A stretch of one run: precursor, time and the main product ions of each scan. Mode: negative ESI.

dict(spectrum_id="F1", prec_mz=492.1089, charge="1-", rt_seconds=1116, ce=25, productMz=np.array([88.0106, 220.8535, 367.9152, 456.1323, 492.1096]), int=np.array([2, 21, 3, 100, 47]))

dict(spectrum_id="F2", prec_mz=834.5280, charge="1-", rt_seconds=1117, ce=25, productMz=np.array([168.0509, 283.2624, 301.2099, 301.2430, 303.2307, 564.2766, 766.5455]), int=np.array([38, 100, 99, 41, 62, 39, 70]))

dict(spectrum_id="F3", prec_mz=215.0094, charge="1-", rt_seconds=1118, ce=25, productMz=np.array([182.8591, 215.0092]), int=np.array([1, 100]))

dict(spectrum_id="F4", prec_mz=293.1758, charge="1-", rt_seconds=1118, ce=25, productMz=np.array([110.9414, 193.1590, 208.0639, 220.1464, 221.1543, 236.1050, 236.1327, 249.1855, 293.1776]), int=np.array([2, 18, 14, 16, 69, 100, 3, 10, 80]))

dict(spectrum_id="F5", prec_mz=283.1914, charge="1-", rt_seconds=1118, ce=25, productMz=np.array([205.1760, 214.1420, 265.1799]), int=np.array([29, 36, 100]))

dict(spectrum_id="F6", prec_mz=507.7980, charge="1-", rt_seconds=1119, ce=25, productMz=np.array([105.7911, 112.8399, 167.6817, 329.7857]), int=np.array([78, 71, 70, 100]))

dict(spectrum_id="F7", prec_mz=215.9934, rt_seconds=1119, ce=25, productMz=np.array([125.8722, 144.0080, 157.8623, 215.9933]), int=np.array([1, 2, 1, 100]))

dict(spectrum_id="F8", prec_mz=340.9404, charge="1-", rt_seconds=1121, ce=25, productMz=np.array([75.0075, 115.9200, 144.8855, 158.9747, 222.8412, 229.1153, 239.0413, 263.1671, 281.0856, 283.2642, 297.2438, 313.2397]), int=np.array([65, 49, 13, 61, 100, 15, 21, 13, 25, 27, 42, 12]))

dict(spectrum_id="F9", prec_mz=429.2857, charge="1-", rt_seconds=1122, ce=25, productMz=np.array([83.0491, 99.0074, 114.0838, 165.1079, 165.8543, 165.8723, 374.9473]), int=np.array([53, 100, 46, 47, 51, 43, 52]))

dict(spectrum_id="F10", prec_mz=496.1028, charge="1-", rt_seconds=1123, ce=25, productMz=np.array([94.8706, 144.9054, 161.0174, 222.8513, 224.8469, 256.8772, 301.2155, 306.1223, 458.1292, 460.1297, 496.1031]), int=np.array([13, 17, 14, 26, 21, 14, 23, 14, 100, 81, 92]))

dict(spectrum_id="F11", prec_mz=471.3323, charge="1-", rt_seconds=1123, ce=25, productMz=np.array([138.4418, 225.5518, 227.2005, 449.3385, 453.9358]), int=np.array([80, 88, 87, 79, 100]))

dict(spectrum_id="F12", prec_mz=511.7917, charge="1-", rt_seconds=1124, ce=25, productMz=np.array([88.9908, 91.0952, 110.9374, 168.0409, 311.3356, 421.7999]), int=np.array([90, 79, 100, 96, 98, 99]))

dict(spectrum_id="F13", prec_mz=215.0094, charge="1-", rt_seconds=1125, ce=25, productMz=np.array([182.8591, 215.0092]), int=np.array([1, 100]))

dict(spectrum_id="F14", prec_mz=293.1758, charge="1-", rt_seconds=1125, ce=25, productMz=np.array([96.9590, 192.1157, 193.1587, 208.0645, 220.1461, 221.1542, 236.0775, 236.1049, 249.1864, 293.1777]), int=np.array([2, 3, 17, 12, 19, 71, 3, 100, 9, 76]))

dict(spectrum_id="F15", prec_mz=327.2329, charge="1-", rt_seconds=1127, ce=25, productMz=np.array([75.0077, 82.9590, 110.9281, 229.1947, 283.2421, 327.2282]), int=np.array([26, 15, 17, 18, 52, 100]))

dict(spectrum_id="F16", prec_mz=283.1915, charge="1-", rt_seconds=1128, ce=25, productMz=np.array([110.9374, 125.0787, 151.1527, 221.1919, 228.8408, 265.1809]), int=np.array([38, 31, 31, 45, 51, 100]))

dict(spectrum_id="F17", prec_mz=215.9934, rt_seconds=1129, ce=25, productMz=np.array([144.0080, 157.8623, 215.9933]), int=np.array([2, 1, 100]))

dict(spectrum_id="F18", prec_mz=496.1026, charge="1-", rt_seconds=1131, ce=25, productMz=np.array([144.8832, 185.9460, 222.8509, 224.8481, 273.2214, 458.1304, 460.1271, 496.1021]), int=np.array([14, 13, 16, 19, 12, 100, 90, 85]))

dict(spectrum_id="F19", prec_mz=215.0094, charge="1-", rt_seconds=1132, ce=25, productMz=np.array([182.8590, 215.0092]), int=np.array([1, 100]))

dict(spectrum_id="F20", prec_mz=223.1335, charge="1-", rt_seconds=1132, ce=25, productMz=np.array([99.9244, 146.8977, 161.8854, 162.8924, 164.8349, 176.8363, 179.0704, 179.1067, 181.1225, 190.8877, 199.8509, 223.1335]), int=np.array([20, 48, 62, 88, 15, 71, 23, 42, 25, 71, 22, 100]))

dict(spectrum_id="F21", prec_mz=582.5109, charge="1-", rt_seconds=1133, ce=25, productMz=np.array([163.1055, 168.0496, 180.8792, 227.1583, 243.9644, 247.7628, 301.2278]), int=np.array([37, 40, 36, 100, 38, 39, 84]))

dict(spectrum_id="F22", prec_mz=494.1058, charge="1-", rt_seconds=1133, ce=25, productMz=np.array([144.9029, 197.2235, 220.8534, 222.8496, 229.0916, 456.1320, 458.1294, 494.1053]), int=np.array([5, 4, 10, 20, 4, 44, 100, 60]))

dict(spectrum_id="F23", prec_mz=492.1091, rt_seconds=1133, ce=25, productMz=np.array([156.9760, 220.8529, 237.2682, 301.2209, 456.1322, 492.1086]), int=np.array([3, 24, 3, 4, 100, 45]))

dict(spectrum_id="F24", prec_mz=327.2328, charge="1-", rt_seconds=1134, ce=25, productMz=np.array([75.0078, 77.9727, 269.2107, 283.2427, 301.2090]), int=np.array([51, 27, 49, 100, 74]))

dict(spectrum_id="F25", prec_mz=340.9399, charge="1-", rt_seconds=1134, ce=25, productMz=np.array([75.0075, 110.9375, 115.9198, 158.9749, 182.8616, 199.8495, 222.8408, 239.0411, 245.0035, 281.0874, 297.2435, 299.0996, 301.1918, 301.2325, 313.8418]), int=np.array([68, 25, 77, 77, 14, 15, 100, 33, 18, 29, 55, 16, 31, 99, 16]))

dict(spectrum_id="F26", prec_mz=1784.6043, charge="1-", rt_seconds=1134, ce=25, productMz=np.array([90.4435, 104.3503, 142.3313, 166.3727, 182.9963, 301.2000, 301.2357, 417.5210, 443.8761, 495.4592, 533.0862, 539.4437, 540.4457]), int=np.array([21, 23, 21, 21, 25, 42, 52, 24, 25, 53, 25, 100, 39]))

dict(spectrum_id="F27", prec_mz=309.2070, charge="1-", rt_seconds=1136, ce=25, productMz=np.array([109.1410, 149.0964, 222.8500, 229.7526, 267.2328, 293.2117]), int=np.array([27, 100, 64, 54, 36, 99]))

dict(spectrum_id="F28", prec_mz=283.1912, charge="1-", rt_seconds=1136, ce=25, productMz=np.array([221.1915, 239.2032, 265.1804]), int=np.array([52, 70, 100]))

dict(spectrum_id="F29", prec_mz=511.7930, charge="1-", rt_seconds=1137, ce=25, productMz=np.array([146.9401, 149.1481, 168.0437, 169.1403, 173.9260, 190.9283, 227.8537, 227.8744, 301.2179, 410.4657]), int=np.array([49, 46, 50, 55, 72, 100, 71, 62, 96, 67]))

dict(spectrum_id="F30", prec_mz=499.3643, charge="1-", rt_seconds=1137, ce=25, productMz=np.array([125.0960, 168.0465, 170.2205, 187.0970, 255.2315, 340.0990, 389.1205, 395.4183, 427.8603]), int=np.array([100, 67, 56, 72, 97, 60, 68, 57, 62]))

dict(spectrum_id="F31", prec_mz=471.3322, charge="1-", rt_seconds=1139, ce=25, productMz=np.array([110.9308, 113.0239, 231.3217, 276.4764]), int=np.array([75, 100, 77, 100]))

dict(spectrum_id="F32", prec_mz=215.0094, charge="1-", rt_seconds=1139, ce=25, productMz=np.array([182.8593, 215.0092]), int=np.array([1, 100]))

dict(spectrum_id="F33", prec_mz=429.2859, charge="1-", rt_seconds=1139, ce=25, productMz=np.array([83.0491, 110.9303, 129.9318, 262.2857, 429.2829]), int=np.array([82, 62, 65, 60, 100]))

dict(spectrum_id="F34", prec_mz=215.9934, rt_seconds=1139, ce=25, productMz=np.array([125.8722, 144.0079, 157.8626, 215.9933]), int=np.array([1, 2, 1, 100]))

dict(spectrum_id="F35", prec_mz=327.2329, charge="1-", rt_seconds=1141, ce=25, productMz=np.array([75.0075, 96.0636, 144.9065, 152.1714, 170.1757, 283.2430, 301.2144]), int=np.array([51, 23, 26, 28, 26, 100, 79]))

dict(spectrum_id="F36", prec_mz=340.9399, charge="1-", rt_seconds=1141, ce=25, productMz=np.array([75.0075, 115.9198, 141.0210, 144.8968, 158.9750, 222.8398, 231.2787, 239.0407, 281.0891, 283.2645, 297.2449]), int=np.array([87, 76, 15, 21, 73, 100, 20, 31, 41, 28, 88]))

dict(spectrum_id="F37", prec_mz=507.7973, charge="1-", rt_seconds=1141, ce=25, productMz=np.array([188.8875, 197.0474, 229.0445, 283.2631, 423.2230]), int=np.array([74, 72, 94, 100, 81]))

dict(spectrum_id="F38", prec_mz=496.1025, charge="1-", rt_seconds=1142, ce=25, productMz=np.array([127.9361, 222.8495, 224.8468, 227.0792, 271.1771, 458.1293, 460.1302, 496.1038]), int=np.array([10, 21, 16, 31, 13, 100, 86, 83]))

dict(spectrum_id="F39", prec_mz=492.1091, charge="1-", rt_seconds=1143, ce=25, productMz=np.array([97.8575, 110.9382, 220.8527, 301.2117, 406.7689, 431.3385, 456.1324, 492.1082]), int=np.array([2, 3, 25, 3, 3, 3, 100, 45]))

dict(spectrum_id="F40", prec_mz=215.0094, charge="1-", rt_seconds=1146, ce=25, productMz=np.array([182.8592, 215.0092]), int=np.array([1, 100]))

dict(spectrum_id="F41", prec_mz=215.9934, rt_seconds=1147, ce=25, productMz=np.array([125.8727, 144.0079, 157.8623, 215.9933]), int=np.array([1, 2, 1, 100]))

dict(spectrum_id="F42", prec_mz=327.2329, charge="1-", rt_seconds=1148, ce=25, productMz=np.array([77.5089, 124.6655, 228.4539, 283.2431]), int=np.array([37, 45, 49, 100]))

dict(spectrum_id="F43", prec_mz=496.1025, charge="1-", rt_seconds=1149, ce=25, productMz=np.array([144.8861, 178.0309, 222.8502, 301.2236, 458.1297, 460.1275, 496.1059]), int=np.array([10, 9, 20, 17, 100, 71, 86]))

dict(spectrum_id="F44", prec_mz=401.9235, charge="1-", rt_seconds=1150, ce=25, productMz=np.array([168.0411, 216.7743, 263.8891, 296.3356]), int=np.array([45, 42, 100, 40]))

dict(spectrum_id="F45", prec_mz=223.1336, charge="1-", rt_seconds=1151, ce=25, productMz=np.array([109.9668, 115.9197, 116.9202, 135.0809, 137.0238, 146.8978, 161.8848, 162.8926, 164.8363, 176.8363, 179.0709, 179.1073, 181.1226, 190.8876, 199.8499, 223.1338]), int=np.array([12, 13, 13, 13, 14, 47, 64, 97, 19, 46, 17, 38, 38, 67, 14, 100]))

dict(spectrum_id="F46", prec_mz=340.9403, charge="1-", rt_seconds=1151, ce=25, productMz=np.array([75.0075, 115.9199, 158.9749, 222.8400, 227.2042, 239.0412, 259.2482, 281.0879, 283.2651, 297.2437, 301.2089, 301.2410]), int=np.array([96, 71, 67, 100, 43, 46, 19, 25, 23, 53, 19, 20]))

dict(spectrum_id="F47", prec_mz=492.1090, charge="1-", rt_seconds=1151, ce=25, productMz=np.array([220.8528, 301.2321, 343.0032, 367.7903, 386.7618, 409.9052, 456.1323, 492.1092]), int=np.array([22, 3, 3, 3, 3, 3, 100, 50]))

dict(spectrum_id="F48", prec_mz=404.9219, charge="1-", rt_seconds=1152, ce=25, productMz=np.array([144.9227, 202.9285, 301.2144, 382.1810]), int=np.array([29, 100, 62, 27]))

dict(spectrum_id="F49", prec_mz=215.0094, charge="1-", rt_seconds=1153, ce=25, productMz=np.array([182.8596, 215.0093]), int=np.array([1, 100]))

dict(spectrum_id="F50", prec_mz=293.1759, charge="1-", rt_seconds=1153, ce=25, productMz=np.array([193.1588, 208.0641, 220.1469, 221.1541, 236.0772, 236.1050, 236.1323, 249.1860, 293.1777]), int=np.array([18, 13, 16, 72, 2, 100, 2, 10, 73]))

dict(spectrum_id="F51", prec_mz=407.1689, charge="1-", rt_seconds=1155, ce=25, productMz=np.array([94.9318, 112.9841, 144.9044, 333.1986]), int=np.array([75, 96, 73, 100]))

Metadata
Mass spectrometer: Thermo Q Exactive Plus Orbitrap
Preparation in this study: Liver lipids extracted by MTBE/methanol/water, dried under nitrogen; reversed-phase C18 UPLC; Q Exactive Plus, positive and negative ESI, MS1 200-1800, HCD MS2; LipidSearch identification.
Run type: pooled QC
Method: negative mode, reversed phase C18
Run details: material: Liver; chromatography: Reversed phase; ACQUITY UPLC CSH C18 (100 x 2.1mm,1.7um)
Study: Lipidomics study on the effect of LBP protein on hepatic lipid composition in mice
